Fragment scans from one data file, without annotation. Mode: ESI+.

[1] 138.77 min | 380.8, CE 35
#	Mass	Intensity
1	246.8	0.17
2	259.9	0.12
3	264.1	0.16
4	289.9	0.16
5	291.1	0.29
6	291.8	0.17
7	295.2	0.14
8	305.9	0.17
9	307.1	0.17
10	308.1	0.24
11	309.1	0.13
12	311.1	0.13
13	319.2	0.18
14	320.1	0.14
15	321.0	0.20
16	323.0	0.24
17	324.0	0.29
18	328.8	0.14
19	335.9	0.54
20	337.0	0.63
21	337.8	0.37
22	338.9	0.25
23	339.9	0.37
24	340.9	0.16
25	351.8	0.13
26	352.7	0.20
27	354.8	0.36
28	355.9	0.15
29	356.8	0.35
30	357.9	0.14
31	362.1	0.65
32	363.1	0.20
33	367.2	0.23
34	373.8	0.17
35	378.9	0.14
36	380.8	1.00

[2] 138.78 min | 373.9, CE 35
#	Mass	Intensity
1	229.2	0.06
2	245.0	0.07
3	284.0	0.07
4	285.1	0.07
5	285.9	0.07
6	290.2	0.07
7	293.7	0.06
8	299.2	0.06
9	300.0	0.10
10	302.0	0.09
11	302.9	0.09
12	309.5	0.06
13	312.2	0.10
14	313.0	0.09
15	314.0	0.09
16	319.0	0.10
17	329.0	0.10
18	330.0	0.30
19	330.9	0.15
20	332.0	0.09
21	333.0	0.16
22	345.4	0.15
23	347.3	0.10
24	348.1	0.11
25	350.3	0.12
26	351.1	0.09
27	355.5	0.07
28	356.4	0.23
29	357.1	1.00
30	362.5	0.10
31	363.8	0.10
32	364.4	0.11
33	368.9	0.08
34	370.2	0.06
35	371.7	0.08
36	374.0	0.40

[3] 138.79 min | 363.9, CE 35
#	Mass	Intensity
1	246.3	0.10
2	273.9	0.06
3	275.2	0.06
4	278.9	0.09
5	290.0	0.06
6	290.9	0.06
7	291.9	0.09
8	293.0	0.08
9	293.9	0.06
10	300.1	0.07
11	304.0	0.08
12	305.0	0.08
13	305.9	0.12
14	307.1	0.12
15	308.0	0.15
16	318.8	0.40
17	319.8	1.00
18	321.0	0.18
19	322.0	0.16
20	322.9	0.15
21	336.1	0.14
22	337.0	0.10
23	337.8	0.15
24	338.8	0.11
25	339.8	0.20
26	340.7	0.14
27	342.2	0.05
28	345.4	0.21
29	346.1	0.09
30	351.9	0.06
31	353.2	0.13
32	354.4	0.14
33	355.4	0.14
34	357.7	0.08
35	358.6	0.09
36	363.9	0.38

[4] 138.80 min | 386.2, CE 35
#	Mass	Intensity
1	244.0	0.14
2	251.9	0.14
3	270.0	0.20
4	272.0	0.10
5	279.9	0.12
6	293.3	0.16
7	311.1	0.22
8	312.1	0.15
9	313.2	0.22
10	314.1	0.17
11	315.9	0.20
12	316.7	0.12
13	318.1	0.19
14	319.3	0.22
15	322.4	0.26
16	323.7	0.12
17	326.1	0.15
18	327.1	0.24
19	329.2	0.34
20	330.1	0.13
21	333.0	0.22
22	337.5	0.14
23	341.2	0.19
24	341.8	0.57
25	343.0	0.36
26	344.0	0.15
27	344.9	0.51
28	347.8	0.17
29	358.0	0.24
30	359.0	0.14
31	360.1	0.45
32	360.9	0.36
33	362.5	0.81
34	367.9	1.00
35	369.0	0.17
36	376.9	0.25

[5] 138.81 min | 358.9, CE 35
#	Mass	Intensity
1	230.0	0.26
2	244.2	0.22
3	266.3	0.19
4	267.8	0.15
5	269.0	0.26
6	270.1	0.38
7	273.9	0.51
8	282.0	0.25
9	283.9	0.54
10	286.0	0.24
11	287.0	0.50
12	287.9	1.00
13	289.1	0.19
14	298.2	0.27
15	299.0	0.27
16	299.9	0.30
17	301.9	0.17
18	312.9	0.25
19	314.1	0.39
20	314.9	0.47
21	316.0	0.20
22	317.0	0.43
23	317.9	0.31
24	329.8	0.24
25	330.9	0.19
26	331.8	0.21
27	332.7	0.36
28	333.7	0.20
29	334.8	0.27
30	335.7	0.38
31	340.0	0.66
32	341.1	0.39
33	348.9	0.24
34	353.7	0.36
35	356.4	0.18
36	358.8	0.85

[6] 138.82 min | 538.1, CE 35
#	Mass	Intensity
1	281.1	0.29
2	282.0	0.24
3	283.0	0.12
4	298.1	0.05
5	298.8	0.36
6	299.8	0.35
7	300.7	0.18
8	416.1	0.05
9	417.1	0.04
10	520.0	1.00
11	520.9	0.42

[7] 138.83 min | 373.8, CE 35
#	Mass	Intensity
1	284.9	0.04
2	301.9	0.05
3	303.2	0.04
4	313.2	0.06
5	314.2	0.05
6	315.1	0.06
7	328.9	0.10
8	330.0	0.15
9	330.9	0.06
10	331.9	0.05
11	332.9	0.04
12	346.1	0.06
13	347.1	0.04
14	349.8	0.04
15	350.8	0.09
16	355.1	0.13
17	355.9	0.07
18	357.0	1.00
19	373.9	0.18

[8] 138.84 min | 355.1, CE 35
#	Mass	Intensity
1	267.0	0.25
2	269.0	0.08
3	284.9	1.00
4	310.8	0.15
5	313.0	0.04
6	326.7	0.06
7	328.1	0.06
8	328.8	0.07
9	331.8	0.08
10	337.1	0.08
11	344.6	0.10
12	348.9	0.04
13	354.8	0.24

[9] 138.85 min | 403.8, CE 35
#	Mass	Intensity
1	274.5	0.22
2	288.9	0.23
3	314.0	0.23
4	315.1	0.23
5	316.3	0.20
6	318.7	0.26
7	328.0	0.24
8	328.9	0.23
9	329.9	0.31
10	330.9	0.48
11	331.9	0.19
12	332.9	0.22
13	333.9	0.20
14	337.3	0.31
15	339.4	0.24
16	343.1	0.19
17	343.9	0.43
18	345.0	0.19
19	358.2	0.19
20	359.0	0.68
21	360.0	1.00
22	361.1	0.54
23	362.1	0.40
24	362.8	0.36
25	363.9	0.25
26	376.0	0.26
27	377.8	0.52
28	379.0	0.32
29	379.7	0.87
30	380.8	0.41
31	385.0	0.80
32	386.0	0.57
33	387.4	0.18
34	394.4	0.40
35	395.5	0.21
36	403.6	0.90

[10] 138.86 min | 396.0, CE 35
#	Mass	Intensity
1	242.9	0.09
2	256.8	0.11
3	277.9	0.39
4	283.5	0.12
5	306.1	0.15
6	319.0	0.10
7	319.9	0.11
8	321.8	0.78
9	323.0	0.09
10	323.7	0.24
11	334.0	0.14
12	335.0	0.19
13	338.0	0.26
14	339.0	0.35
15	339.9	0.29
16	344.5	0.10
17	351.1	0.22
18	352.0	0.29
19	352.8	0.36
20	354.2	0.86
21	360.6	0.10
22	367.2	0.12
23	367.9	0.25
24	369.6	0.38
25	370.5	0.19
26	371.7	0.21
27	372.8	0.37
28	375.4	0.12
29	377.3	0.29
30	378.2	0.26
31	383.9	0.16
32	386.6	0.46
33	387.8	0.19
34	390.5	0.10
35	392.6	0.15
36	395.8	1.00

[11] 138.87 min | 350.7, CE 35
#	Mass	Intensity
1	232.0	0.16
2	259.8	0.27
3	261.9	0.22
4	262.8	0.16
5	274.0	0.26
6	276.0	0.26
7	277.1	0.18
8	279.0	0.20
9	280.7	0.16
10	287.9	0.22
11	289.0	0.20
12	290.0	0.20
13	290.9	0.27
14	291.9	0.18
15	293.0	0.26
16	293.9	0.30
17	305.9	0.67
18	306.9	0.63
19	307.8	0.30
20	308.9	0.62
21	309.9	0.16
22	321.7	0.36
23	322.7	0.24
24	323.7	0.25
25	324.8	0.41
26	326.2	0.22
27	326.8	1.00
28	327.9	0.31
29	332.0	0.60
30	332.9	0.29
31	340.9	0.24
32	342.0	0.20
33	344.1	0.25
34	344.9	0.15
35	348.0	0.17
36	350.8	0.47

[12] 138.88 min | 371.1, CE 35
#	Mass	Intensity
1	246.8	0.06
2	280.8	0.05
3	286.0	0.04
4	295.0	0.06
5	296.7	0.10
6	298.5	0.08
7	299.6	0.04
8	300.9	0.09
9	301.8	0.07
10	307.6	0.05
11	311.1	0.08
12	312.2	0.07
13	315.2	0.09
14	324.9	0.04
15	326.3	0.13
16	326.9	0.37
17	327.9	0.15
18	328.9	0.05
19	329.9	0.16
20	336.4	0.05
21	343.0	0.06
22	343.9	0.04
23	345.0	0.18
24	346.0	0.06
25	347.6	0.39
26	352.9	0.39
27	353.9	0.04
28	355.2	0.43
29	356.6	0.04
30	359.9	0.04
31	361.0	0.10
32	361.8	0.10
33	364.1	0.05
34	365.7	0.06
35	366.6	0.05
36	370.8	1.00
